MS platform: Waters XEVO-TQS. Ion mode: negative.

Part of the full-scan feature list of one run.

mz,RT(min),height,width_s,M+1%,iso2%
296.538,0.62,1.3e7,11,-,-
449.981,0.70,1.3e8,13,-,-
450.045,0.70,1.3e8,13,-,-
450.237,0.70,1.3e8,16,-,-
449.853,0.70,1.3e8,13,-,-
449.917,0.70,1.3e8,16,-,-
254.670,0.70,1.3e8,22,-,-
254.606,0.70,1.3e8,21,-,-
254.542,0.70,1.3e8,16,-,-
450.173,0.70,1.3e8,13,-,-
450.109,0.70,1.3e8,16,-,-
450.366,0.70,1.3e8,13,-,-
480.899,0.70,1.3e8,8,-,-
451.646,0.70,1.3e8,13,-,-
480.963,0.70,1.3e8,8,-,-
481.027,0.70,1.3e8,8,-,-
481.091,0.70,1.3e8,8,-,-
481.219,0.70,1.3e8,8,-,-
481.476,0.70,1.3e8,8,-,-
255.566,0.70,1.3e8,18,-,-
450.302,0.70,1.3e8,13,-,-
450.430,0.70,1.3e8,16,-,-
255.630,0.70,1.3e8,16,-,-
450.558,0.70,1.0e8,16,-,-
484.612,0.70,1.0e8,11,-,-
255.694,0.70,1.0e8,16,-,-
256.078,0.70,9.5e7,16,-,-
721.127,0.70,9.2e7,8,-,-
478.211,0.70,8.8e7,16,-,-
478.275,0.70,8.4e7,16,-,-
478.019,0.70,8.0e7,16,-,-
478.339,0.70,7.7e7,16,-,-
484.676,0.70,7.6e7,11,-,-
450.622,0.70,6.9e7,16,-,-
478.531,0.70,5.5e7,16,-,-
450.686,0.70,5.5e7,13,-,-
450.750,0.70,5.1e7,11,-,-
283.606,0.70,4.9e7,8,-,-
450.814,0.70,4.7e7,11,-,-
451.134,0.70,4.6e7,8,-,-
451.070,0.70,4.6e7,11,-,-
450.942,0.70,4.5e7,8,-,-
451.006,0.70,4.4e7,11,-,-
451.454,0.70,4.3e7,16,-,-
451.198,0.70,4.3e7,11,-,-
451.326,0.70,4.2e7,8,-,-
450.878,0.70,4.1e7,11,-,-
451.390,0.70,3.7e7,13,-,-
240.714,0.70,3.6e7,16,-,-
451.262,0.70,3.5e7,8,-,-
565.074,0.70,2.5e7,13,-,-
255.246,0.75,1.3e8,22,-,-
255.502,0.75,1.3e8,20,-,-
255.438,0.75,1.3e8,20,-,-
255.374,0.75,1.3e8,20,-,-
255.310,0.75,1.3e8,22,-,-
254.798,0.75,1.3e8,20,-,-
254.734,0.75,1.3e8,20,-,-
165.426,0.75,3.7e7,16,-,-
255.182,0.79,1.3e8,22,-,-
255.118,0.79,1.3e8,22,-,-
255.054,0.79,1.3e8,22,-,-
254.990,0.79,1.3e8,22,-,-
254.926,0.79,1.3e8,20,-,-
254.862,0.79,1.3e8,22,-,-
214.786,0.79,2.5e7,35,-,-
214.722,0.79,2.5e7,22,-,-
214.850,0.79,2.4e7,22,-,-
212.801,0.79,2.2e7,22,-,-
212.737,0.79,2.1e7,25,-,-
212.609,0.79,2.0e7,25,-,-
212.673,0.79,1.6e7,22,-,-
223.749,0.79,1.6e7,30,-,-
223.557,0.79,1.5e7,33,-,-
214.978,0.84,2.2e7,22,-,-
214.530,0.84,1.9e7,22,-,-
215.042,0.84,1.6e7,22,-,-
214.402,0.84,1.6e7,25,-,-
214.466,0.84,1.6e7,22,-,-
212.865,0.84,1.6e7,22,-,-
212.993,0.84,1.5e7,25,-,-
216.450,0.84,1.5e7,25,-,-
214.274,0.84,1.2e7,17,-,-
114.528,0.88,3.3e7,27,-,-
117.025,0.88,2.6e7,20,-,-
203.774,0.88,2.3e7,20,-,-
203.646,0.88,2.2e7,20,-,-
178.998,0.88,2.2e7,62,-,-
214.914,0.88,2.0e7,35,-,-
214.594,0.88,2.0e7,22,-,-
179.062,0.88,2.0e7,59,-,-
214.658,0.88,1.9e7,25,-,-
205.695,0.88,1.9e7,20,-,-
178.806,0.88,1.8e7,59,-,-
179.126,0.88,1.8e7,62,-,-
212.929,0.88,1.7e7,22,-,-
178.870,0.88,1.7e7,62,-,-
203.518,0.88,1.6e7,20,-,-
312.670,0.88,1.4e7,12,-,-
123.683,0.88,1.3e7,72,-,-
